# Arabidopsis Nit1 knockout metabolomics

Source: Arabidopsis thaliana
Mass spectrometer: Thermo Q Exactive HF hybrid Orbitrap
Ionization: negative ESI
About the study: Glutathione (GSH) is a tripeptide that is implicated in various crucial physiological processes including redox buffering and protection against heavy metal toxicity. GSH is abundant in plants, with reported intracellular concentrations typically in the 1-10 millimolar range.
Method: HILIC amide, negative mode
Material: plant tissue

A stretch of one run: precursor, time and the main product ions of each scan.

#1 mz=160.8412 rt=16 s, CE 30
Peak m/z	Int.
73.0282	0.014
160.8413	1.000

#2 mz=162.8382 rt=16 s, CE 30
Peak m/z	Int.
61.9870	0.122
162.8383	1.000

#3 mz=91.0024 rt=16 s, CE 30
Peak m/z	Int.
61.5241	1.000
62.4630	0.859
78.5973	0.903

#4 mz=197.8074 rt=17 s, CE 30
Peak m/z	Int.
61.9870	0.059
141.9112	0.052
153.8989	0.064
160.8413	0.354
162.8383	0.949
197.8075	1.000

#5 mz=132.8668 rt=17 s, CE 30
Peak m/z	Int.
71.0124	0.011
115.0028	0.037
132.8668	1.000

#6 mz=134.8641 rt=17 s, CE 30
Peak m/z	Int.
56.0099	0.011
102.0999	0.009
134.8643	1.000

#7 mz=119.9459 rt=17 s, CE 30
Peak m/z	Int.
61.9871	1.000
64.1107	0.036

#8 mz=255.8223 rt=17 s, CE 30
Peak m/z	Int.
219.8452	1.000
255.8224	0.046

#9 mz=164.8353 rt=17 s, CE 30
Peak m/z	Int.
61.9870	0.028
75.0076	0.006
121.0286	0.039
150.0846	0.005
164.8355	1.000

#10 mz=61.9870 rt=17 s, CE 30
Peak m/z	Int.
61.9870	1.000

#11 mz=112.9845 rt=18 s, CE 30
Peak m/z	Int.
50.0497	0.583
62.7053	0.507
63.5948	0.580
67.2238	0.592
68.9945	1.000
103.6918	0.553

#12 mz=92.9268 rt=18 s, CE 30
Peak m/z	Int.
50.7741	0.158
79.4779	0.167
92.9267	1.000

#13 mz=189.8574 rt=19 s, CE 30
Peak m/z	Int.
61.9871	0.163
143.8642	1.000
161.8749	0.483
189.8575	0.146

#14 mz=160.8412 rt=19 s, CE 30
Peak m/z	Int.
73.0281	0.012
160.8413	1.000

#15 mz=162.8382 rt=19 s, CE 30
Peak m/z	Int.
61.9870	0.139
162.8383	1.000

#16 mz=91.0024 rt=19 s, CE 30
Peak m/z	Int.
55.6660	0.812
62.5807	0.750
73.3061	1.000
87.8438	0.895

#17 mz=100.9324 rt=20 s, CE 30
Peak m/z	Int.
59.0127	0.036
73.0285	0.032
100.9324	1.000

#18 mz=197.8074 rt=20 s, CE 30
Peak m/z	Int.
61.9870	0.055
141.9120	0.052
153.8992	0.065
160.8413	0.364
162.8383	0.959
197.8075	1.000

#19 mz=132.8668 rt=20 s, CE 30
Peak m/z	Int.
71.0124	0.017
82.0807	0.010
115.0024	0.047
132.8668	1.000

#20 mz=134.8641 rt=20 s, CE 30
Peak m/z	Int.
54.9871	0.008
126.9789	0.009
134.8644	1.000

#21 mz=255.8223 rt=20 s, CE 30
Peak m/z	Int.
219.8452	1.000
255.8220	0.048

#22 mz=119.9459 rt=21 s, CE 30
Peak m/z	Int.
61.9871	1.000

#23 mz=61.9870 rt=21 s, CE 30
Peak m/z	Int.
61.9870	1.000

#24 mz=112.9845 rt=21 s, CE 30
Peak m/z	Int.
67.9032	1.000
73.9040	0.875
84.0357	0.878
94.9380	0.875
105.0046	0.960

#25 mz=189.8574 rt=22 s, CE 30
Peak m/z	Int.
61.9870	0.185
143.8642	1.000
161.8749	0.472
189.8576	0.146

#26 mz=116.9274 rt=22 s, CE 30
Peak m/z	Int.
52.9313	0.017
73.0282	0.029
99.9247	0.198
106.8538	0.017
116.9274	1.000

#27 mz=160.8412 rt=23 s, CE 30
Peak m/z	Int.
73.0281	0.013
160.8413	1.000

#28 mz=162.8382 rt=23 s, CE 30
Peak m/z	Int.
61.9870	0.177
162.8383	1.000

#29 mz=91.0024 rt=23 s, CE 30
Peak m/z	Int.
57.9805	0.927
61.9735	0.947
62.4872	1.000

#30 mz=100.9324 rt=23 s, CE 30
Peak m/z	Int.
59.0128	0.029
73.0283	0.031
100.9324	1.000

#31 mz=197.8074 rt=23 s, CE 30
Peak m/z	Int.
61.9870	0.066
141.9117	0.060
153.8987	0.053
160.8412	0.350
162.8383	0.916
197.8075	1.000

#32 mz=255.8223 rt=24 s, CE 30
Peak m/z	Int.
219.8451	1.000
255.8217	0.039

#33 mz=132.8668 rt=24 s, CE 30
Peak m/z	Int.
71.0125	0.021
115.0025	0.056
132.8668	1.000

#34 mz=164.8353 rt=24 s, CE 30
Peak m/z	Int.
61.9870	0.039
75.0073	0.007
105.0181	0.011
121.0284	0.058
164.8354	1.000

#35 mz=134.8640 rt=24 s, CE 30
Peak m/z	Int.
87.9066	0.009
134.8643	1.000

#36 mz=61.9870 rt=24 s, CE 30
Peak m/z	Int.
61.9870	1.000

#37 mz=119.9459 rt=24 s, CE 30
Peak m/z	Int.
61.9870	1.000

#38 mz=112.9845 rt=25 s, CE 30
Peak m/z	Int.
50.4399	0.455
54.2700	0.433
60.3564	0.468
68.0348	0.408
68.9945	1.000

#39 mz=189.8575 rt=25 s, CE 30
Peak m/z	Int.
61.9870	0.174
143.8642	1.000
161.8748	0.476
189.8577	0.158

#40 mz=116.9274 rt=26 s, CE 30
Peak m/z	Int.
60.9950	0.014
66.0294	0.015
73.0280	0.027
99.9247	0.155
116.9274	1.000

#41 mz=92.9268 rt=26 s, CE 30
Peak m/z	Int.
53.6594	0.074
92.9267	1.000

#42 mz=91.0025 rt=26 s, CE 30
Peak m/z	Int.
53.7756	0.898
58.3905	0.886
59.1182	1.000

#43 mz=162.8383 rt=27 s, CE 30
Peak m/z	Int.
61.9870	0.196
162.8383	1.000

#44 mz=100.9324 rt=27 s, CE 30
Peak m/z	Int.
73.0283	0.037
76.9663	0.021
100.9324	1.000

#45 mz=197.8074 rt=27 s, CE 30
Peak m/z	Int.
61.9871	0.051
141.9115	0.037
153.8984	0.045
160.8414	0.353
162.8383	0.919
197.8075	1.000

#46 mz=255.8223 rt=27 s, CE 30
Peak m/z	Int.
219.8453	1.000
255.8222	0.061

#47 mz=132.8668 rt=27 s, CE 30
Peak m/z	Int.
55.9796	0.011
71.0125	0.020
115.0025	0.045
132.8668	1.000

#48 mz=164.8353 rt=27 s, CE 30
Peak m/z	Int.
61.9871	0.048
75.0080	0.009
121.0287	0.064
164.8355	1.000

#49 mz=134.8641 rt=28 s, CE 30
Peak m/z	Int.
74.7239	0.011
134.8644	1.000

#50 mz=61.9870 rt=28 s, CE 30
Peak m/z	Int.
61.9870	1.000

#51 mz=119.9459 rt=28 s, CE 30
Peak m/z	Int.
61.9871	1.000
119.9458	0.035
